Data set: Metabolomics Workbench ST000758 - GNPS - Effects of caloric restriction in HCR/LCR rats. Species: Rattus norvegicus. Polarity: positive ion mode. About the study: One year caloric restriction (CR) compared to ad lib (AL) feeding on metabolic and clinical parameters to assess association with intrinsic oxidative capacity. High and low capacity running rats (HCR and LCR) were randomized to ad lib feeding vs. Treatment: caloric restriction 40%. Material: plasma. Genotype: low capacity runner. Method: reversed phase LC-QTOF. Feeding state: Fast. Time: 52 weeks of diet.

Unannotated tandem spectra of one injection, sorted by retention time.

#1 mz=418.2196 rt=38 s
# ++++, over 60%
119.0846,120.0884,418.2194
# ++, 5 to 25%
121.0906,122.0927,135.0791,340.1573
# +, up to 5%
92.0571,93.0590,105.0688,116.0530,117.0678,121.0672,133.0656,136.0803,137.0890,161.0972,267.1252,271.1040,281.1069,284.1558,358.1762,365.1978,365.2760,383.1590,383.2295,383.3220,401.2104

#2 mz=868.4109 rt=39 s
# ++++, over 60%
453.1676,454.1719

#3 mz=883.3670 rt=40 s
# ++++, over 60%
453.1664
# ++, 5 to 25%
437.1929,454.1702,469.1632,883.3558
# +, up to 5%
469.2202,587.0369

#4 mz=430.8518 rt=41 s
# ++++, over 60%
133.0645
# +++, 25 to 60%
297.1308
# ++, 5 to 25%
119.0885,134.0712,135.0828,279.1161,297.1479,395.3004,413.2021
# +, up to 5%
105.0695,395.2864,414.1882,415.2200

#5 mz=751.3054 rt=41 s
# ++++, over 60%
437.1935
# +++, 25 to 60%
455.1682
# ++, 5 to 25%
337.1045,415.2095,416.2122,432.2392,453.1623,454.1711,751.3098
# +, up to 5%
119.0865,433.2507,456.1737,457.1715

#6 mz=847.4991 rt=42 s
# ++++, over 60%
415.2114,416.2156
# +++, 25 to 60%
432.2379,433.2420
# ++, 5 to 25%
119.0860,281.1382
# +, up to 5%
120.0893,135.0807,136.0837,282.1422,295.1168,397.2002,398.2043

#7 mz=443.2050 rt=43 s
# ++++, over 60%
365.1793,383.1883
# +++, 25 to 60%
119.0878,443.2042
# ++, 5 to 25%
147.1189,381.1744,383.3433,399.1727
# +, up to 5%
191.0496,233.0892,383.2166,401.1985

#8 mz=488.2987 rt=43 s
# ++++, over 60%
488.3017
# +++, 25 to 60%
74.0972
# ++, 5 to 25%
102.1293,119.0869,415.2055
# +, up to 5%
135.0877,368.2172,453.2369

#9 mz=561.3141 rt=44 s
# ++++, over 60%
543.3262
# ++, 5 to 25%
130.0860,147.1130,184.0716
# +, up to 5%
84.0806,104.1072,130.0517,147.0743,185.0753,258.1043,525.3087,525.3303

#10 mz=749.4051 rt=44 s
# ++++, over 60%
453.1663
# ++, 5 to 25%
454.1707,455.1698
# +, up to 5%
437.1929,731.3875

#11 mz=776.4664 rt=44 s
# ++++, over 60%
415.2124
# +++, 25 to 60%
432.2372
# ++, 5 to 25%
119.0855,281.1389,454.1724,455.1687,456.1705,776.4703
# +, up to 5%
135.0806,295.1181,327.2333,362.2713,397.2077,453.1697

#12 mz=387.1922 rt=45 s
# ++++, over 60%
331.1309,387.1932
# +++, 25 to 60%
175.0150,370.1860
# ++, 5 to 25%
231.0784,275.0671,313.1207,314.1238
# +, up to 5%
71.0507,83.0499,101.0594,105.0692,129.0694,181.0256,227.0460,258.0629

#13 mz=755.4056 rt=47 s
# ++++, over 60%
437.1940
# +++, 25 to 60%
415.2141,416.2148,417.2179,418.2236,755.4169
# ++, 5 to 25%
119.0857,341.2102,370.1872,409.1738,432.2365,433.2392,434.2384,435.1700,435.2531,453.1699,454.1695
# +, up to 5%
120.0882,281.1338,282.1418,283.1434,305.2398,341.2331,369.1784,369.1927,398.1973,455.1772,693.3876

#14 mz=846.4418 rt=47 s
# ++++, over 60%
415.2118
# +++, 25 to 60%
432.2386
# ++, 5 to 25%
119.0857,281.1387,846.4434
# +, up to 5%
135.0804,295.1181,397.2012

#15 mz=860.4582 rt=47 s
# ++++, over 60%
429.2289,446.2523
# +++, 25 to 60%
415.2097,860.4542
# ++, 5 to 25%
119.0856,432.2403,800.4011
# +, up to 5%
133.0716,133.1021,135.0806,281.1374,295.1160,295.1609,445.1158,445.2458,446.1042,453.1493,453.1703,454.1709,456.1677,473.2597,474.2545,474.2886,540.2496,554.2927,782.3914

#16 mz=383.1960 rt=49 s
# ++++, over 60%
383.1950
# ++, 5 to 25%
109.1016,247.2397,322.9890,365.1796
# +, up to 5%
71.0469,81.0730,93.0687,95.0844,97.1064,135.0777,145.1031,151.0728,175.1449,189.1317,219.1994,347.3059,365.1331,365.2274,365.3151,366.2288

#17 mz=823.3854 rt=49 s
# ++++, over 60%
437.1935
# +++, 25 to 60%
823.3755
# ++, 5 to 25%
409.1729,453.1690,454.1689,455.1703
# +, up to 5%
407.1370,408.1513,409.1332,409.2542,415.2076,416.2124

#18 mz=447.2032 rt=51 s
# ++++, over 60%
447.2084
# +++, 25 to 60%
430.2285
# ++, 5 to 25%
119.0853,120.0894,165.0329,297.1238,353.1851,391.1376,416.2167
# +, up to 5%
107.0817,133.0997,133.1073,134.1031,135.0829,136.0829,143.0855,147.0807,149.0951,150.0999,150.1127,241.0615,273.2206,296.1544,387.1798,391.1552,429.2109,429.3542,429.8939

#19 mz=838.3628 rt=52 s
# ++++, over 60%
423.1552,424.1613,453.1675,454.1710
# +++, 25 to 60%
838.3700
# ++, 5 to 25%
407.1556,415.2151,423.2314,424.2142,432.2406,437.1961,438.1948
# +, up to 5%
119.0887,288.1529,334.2941,351.0930,417.2026,421.2221,422.1956,422.2190,423.2068,423.2163,424.2817,439.1951,452.1541,455.1572,778.1354,778.3967

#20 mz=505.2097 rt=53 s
# ++++, over 60%
393.0890
# +++, 25 to 60%
337.0262,449.1495
# ++, 5 to 25%
488.2680,505.2040
# +, up to 5%
88.1156,119.0846,141.0752,163.0210,341.1666,341.1855,385.1962,385.2165,408.3399,423.1707,488.2134

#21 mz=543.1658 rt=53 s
# ++++, over 60%
543.1678
# +++, 25 to 60%
487.1063
# ++, 5 to 25%
470.1183,526.1843
# +, up to 5%
184.0751,185.0734,338.0185,414.0583,437.1913,469.1142,481.1252,483.1683,485.5544,507.2932,525.3284,541.4398

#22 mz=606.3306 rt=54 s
# ++++, over 60%
606.3319
# +++, 25 to 60%
102.1285
# ++, 5 to 25%
230.2537,589.2540
# +, up to 5%
60.0806,88.1104,210.1624,397.2142,464.2112,526.4256,526.4467,550.2570

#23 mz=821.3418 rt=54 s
# ++++, over 60%
437.1928,453.1681
# +++, 25 to 60%
407.1833
# ++, 5 to 25%
407.1367,423.1538,449.1524
# +, up to 5%
407.2289,450.1476,453.2358,479.2579,523.2437,645.0936

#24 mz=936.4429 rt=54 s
# ++++, over 60%
415.2121
# +++, 25 to 60%
432.2393,449.1498,936.4431
# ++, 5 to 25%
119.0855,281.1385,393.0880,505.2095,522.2372
# +, up to 5%
135.0786,295.1196,397.2000,466.1779,616.1788,919.4119,919.4480

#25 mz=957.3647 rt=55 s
# ++++, over 60%
453.1684
# +++, 25 to 60%
957.3719
# ++, 5 to 25%
543.1688
# +, up to 5%
415.2136,487.1042

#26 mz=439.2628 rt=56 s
# ++++, over 60%
119.0853
# +++, 25 to 60%
261.1111
# ++, 5 to 25%
133.0651,214.9497,239.1429,240.1536,275.0080,305.1818,318.9570,319.0087,337.1378,368.2992,421.2148,421.3083,422.3455
# +, up to 5%
113.0603,133.0844,246.9145,256.9680,258.9537,263.1289,263.1586,277.1062,291.2150,304.1235,319.1286,319.1582,371.2001

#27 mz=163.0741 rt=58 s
# ++++, over 60%
105.0342,163.0755
# +++, 25 to 60%
77.0398
# ++, 5 to 25%
51.0241,53.0485
# +, up to 5%
58.9793,91.0557,95.0527,102.9761,105.0643,147.0742

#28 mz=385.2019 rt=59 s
# ++++, over 60%
133.0637
# +++, 25 to 60%
251.1270
# ++, 5 to 25%
368.2857
# +, up to 5%
59.0604,77.0379,81.0683,88.1150,95.0871,101.0623,105.0690,106.0481,119.0863,130.0459,256.9582,264.1330,265.1145,280.9824,325.2001,367.1887,367.1971,367.2076,368.3030

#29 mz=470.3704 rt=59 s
# ++++, over 60%
453.3500,470.3657
# +++, 25 to 60%
184.0726
# ++, 5 to 25%
88.1134,89.0615,102.1343,104.1077,124.9973,133.0853,185.0662,185.0776,186.0755,215.2018,301.1311,327.2054,417.3440,429.1350,435.3468,452.3041
# +, up to 5%
86.0950,100.1104,105.1124,177.1122,221.1346,285.2469,287.2479,389.3435,399.3362

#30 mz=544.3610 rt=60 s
# ++++, over 60%
88.1135,488.1085,527.1833
# +++, 25 to 60%
184.0719,185.0736,471.1220,487.1088
# ++, 5 to 25%
104.1083,186.0760,227.0821,230.2502,415.0736,470.1231,484.1542,526.3235
# +, up to 5%
88.0779,102.1317,105.1085,119.0845,263.1190,457.2932,486.5421,488.0766,488.1393,489.1357,527.2650

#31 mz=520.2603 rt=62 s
# ++++, over 60%
503.2309
# ++, 5 to 25%
217.0985,447.1674,520.2616
# +, up to 5%
165.0296,184.0732,297.1241,315.1299,353.1871

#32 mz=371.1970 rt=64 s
# ++++, over 60%
59.0628,371.1998
# +++, 25 to 60%
315.1393
# ++, 5 to 25%
159.1189,175.0150,221.1578,241.1847,268.2546,268.2692,353.2372,354.1773
# +, up to 5%
57.0748,111.0445,119.0864,129.0539,133.0656,145.0968,157.1011,164.1094,185.1230,185.1319,203.1397,265.1858,294.2182,311.1642,353.2247,353.2574,354.2927

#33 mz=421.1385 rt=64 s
# ++++, over 60%
421.1386
# ++, 5 to 25%
240.9842,256.9756,257.0012,275.0143,338.9717,343.1935,361.1989
# +, up to 5%
133.0931,214.9463,258.9941,293.0138,300.9989,317.1390,379.2156

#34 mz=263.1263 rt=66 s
# ++++, over 60%
101.0080,143.0557,203.0759,263.1270
# +++, 25 to 60%
82.9981,143.0184,161.0646,203.1128,245.1795
# ++, 5 to 25%
69.0346,95.0543,105.0692,111.0047,111.0489,113.0565,119.0201,119.0846,129.0336,129.0544,133.0673,161.0326,173.0938,189.0898,203.0461,203.0937,221.0948,230.1490,245.2290

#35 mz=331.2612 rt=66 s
# ++++, over 60%
91.0550,149.0230,314.1465,331.2646
# +++, 25 to 60%
92.0583,150.0258,205.0866,206.0886
# ++, 5 to 25%
240.0771,313.2449
# +, up to 5%
65.0400,81.0717,105.0689,119.0894,121.0992,129.0689,131.0834,175.1453,183.1169,201.1273,201.1667,215.1439,215.1804,239.0687,275.1430,278.2184,313.2614,314.2376

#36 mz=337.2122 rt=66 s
# ++++, over 60%
337.2105
# ++, 5 to 25%
59.0627,133.0623,187.1125,216.9466
# +, up to 5%
91.0579,106.0734,117.0667,119.0803,144.0981,159.1113,188.1549,196.9438,217.0392,277.1817,279.0865,319.2650

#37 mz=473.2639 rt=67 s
# ++++, over 60%
473.2657
# ++, 5 to 25%
59.0624
# +, up to 5%
381.4649,413.3083

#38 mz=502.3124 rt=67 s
# ++++, over 60%
502.3139
# +++, 25 to 60%
88.1137
# ++, 5 to 25%
119.0852,135.0844,275.2731,485.8292
# +, up to 5%
59.0628,88.0787,133.0605,274.2728,442.2453,484.3418,485.3129,485.3393

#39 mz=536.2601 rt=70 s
# ++++, over 60%
393.0886,449.1467,519.2299
# ++, 5 to 25%
105.0704,260.9906,279.1196,337.0215,399.1792,536.2538
# +, up to 5%
83.0543,125.0094,133.0633,163.0101,184.0725,281.0440,326.9658,337.0437

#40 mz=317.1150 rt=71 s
# ++++, over 60%
317.1159
# +++, 25 to 60%
256.9634
# ++, 5 to 25%
98.9764,162.1388,196.9169,196.9533,246.2309,264.2403,274.9727,282.2519,300.2591
# +, up to 5%
55.0552,81.0723,91.0624,110.1022,111.1122,119.0851,154.9289,164.1506,214.9607,257.1546,293.1836,300.2153,300.2324,300.2812

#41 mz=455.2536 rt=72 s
# ++++, over 60%
59.0624,455.2555
# ++, 5 to 25%
150.0258
# +, up to 5%
88.1135,104.1026,149.0279

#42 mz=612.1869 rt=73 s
# ++++, over 60%
595.1604
# +++, 25 to 60%
612.1875
# ++, 5 to 25%
223.0510,279.1142,335.1755,539.0912
# +, up to 5%
215.1416,243.1861,271.2062,407.0070,483.0284,483.0466,509.0991,565.1500,582.3009

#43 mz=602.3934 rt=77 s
# ++++, over 60%
544.3384
# ++, 5 to 25%
184.0723,526.3294,602.3934
# +, up to 5%
104.1078,486.2898,542.5927

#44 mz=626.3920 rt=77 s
# ++++, over 60%
568.3395
# ++, 5 to 25%
104.1072,184.0720,550.3270,566.3091,626.3939
# +, up to 5%
277.2218,327.2126,447.2101,463.2133,494.3317,507.2721,510.2810,574.3047

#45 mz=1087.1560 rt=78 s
# ++++, over 60%
1087.1593
# ++, 5 to 25%
544.3344,568.3370
# +, up to 5%
104.1073,184.0738,483.2448,484.2589,502.3287,507.2473,520.3364,526.3415,542.3173,543.3209,566.3124,567.3290,623.4561,647.4504,827.5038,1063.6740,1064.6793,1083.7202,1084.1454,1084.2313

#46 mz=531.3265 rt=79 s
# ++++, over 60%
531.3248
# +++, 25 to 60%
520.3371
# ++, 5 to 25%
104.1081,184.0739,483.2495,486.2807,502.3305
# +, up to 5%
86.0997,88.1135,125.0001,146.9806,163.0108,195.0604,240.0981,270.9611,303.2199,337.2787,354.1864,427.2130,439.2124,443.2583,458.2444,472.2484,501.7933,504.2946,514.3055,522.3167,529.6111

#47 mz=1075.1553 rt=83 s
# ++++, over 60%
1075.1610
# +, up to 5%
104.1075,520.3408,521.3348,521.3568,534.3495,542.3214,544.3479,545.3441,566.3261,815.5010,982.5489,1016.6567,1063.6635,1064.6732,1064.6974,1071.6852

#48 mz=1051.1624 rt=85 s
# ++++, over 60%
1051.1576
# +, up to 5%
104.1057,184.0728,518.3162,520.3394,521.3354,542.3027,542.3257,544.3422,790.9884,791.4916,1015.6646,1016.6458,1037.6343,1038.6621,1039.6698,1040.6722,1047.7643

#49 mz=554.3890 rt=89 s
# ++++, over 60%
496.3399
# +++, 25 to 60%
184.0731
# ++, 5 to 25%
554.3921
# +, up to 5%
478.3301

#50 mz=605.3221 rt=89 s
# ++++, over 60%
547.3546,605.3193
# ++, 5 to 25%
184.0697,317.1803,425.1474,443.1596,515.3055,545.4031,546.3568
# +, up to 5%
59.0661,256.9621,425.1730,485.1989,529.3509,546.2852,547.3885

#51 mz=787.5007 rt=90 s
# ++++, over 60%
787.5022
# ++, 5 to 25%
104.1086,456.1823,478.3316,482.7352,499.2263,515.3143,518.3168,527.3363,534.2938,534.3023,559.2974,648.3947
# +, up to 5%
184.0820,540.3406
